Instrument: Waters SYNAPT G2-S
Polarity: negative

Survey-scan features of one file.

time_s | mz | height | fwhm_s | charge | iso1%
409 | 223.029 | 7.5e1 | 3 | - | -
414 | 174.994 | 1.3e2 | 3 | - | -
415 | 183.068 | 1.4e2 | 2 | - | -
415 | 59.015 | 1.4e2 | 1 | - | -
418 | 116.973 | 1.1e2 | 2 | - | -
418 | 84.951 | 1.2e2 | 3 | - | -
419 | 183.067 | 1.7e2 | 2 | - | -
419 | 232.926 | 1.4e2 | 3 | - | -
420 | 223.029 | 1.3e2 | 1 | - | -
421 | 116.973 | 1.7e2 | 2 | - | -
422 | 218.008 | 1.6e2 | 1 | - | -
423 | 183.067 | 1.6e2 | 6 | - | -
423 | 218.006 | 1.2e2 | 3 | - | -
424 | 116.973 | 7.3e1 | 4 | - | -
427 | 82.955 | 1.1e2 | 3 | - | -
428 | 84.950 | 5.6e1 | 2 | - | -
428 | 174.992 | 1.7e2 | 1 | - | -
428 | 116.972 | 1.3e2 | 2 | - | -
429 | 59.013 | 1.1e2 | 2 | - | -
430 | 141.019 | 1.3e2 | 3 | - | -
430 | 284.264 | 9.8e1 | 2 | - | -
430 | 218.008 | 1.3e2 | 2 | - | -
431 | 154.946 | 1.1e2 | 2 | - | -
432 | 284.267 | 1.7e2 | 1 | - | -
432 | 178.050 | 1.1e2 | 3 | - | -
433 | 256.239 | 9.4e1 | 3 | - | -
435 | 284.268 | 1.7e2 | 3 | - | -
436 | 154.948 | 1.1e2 | 4 | - | -
436 | 178.051 | 1.2e2 | 2 | - | -
439 | 116.972 | 1.0e2 | 4 | - | -
439 | 201.023 | 1.4e2 | 4 | - | -
440 | 183.066 | 1.1e2 | 2 | - | -
441 | 150.988 | 8.1e1 | 2 | - | -
441 | 59.013 | 1.2e2 | 4 | - | -
441 | 218.006 | 1.3e2 | 2 | - | -
444 | 218.006 | 1.3e2 | 3 | - | -
445 | 201.025 | 1.5e2 | 6 | - | -
445 | 150.987 | 8.1e1 | 2 | - | -
446 | 116.972 | 1.3e2 | 4 | - | -
447 | 232.924 | 1.6e2 | 1 | - | -
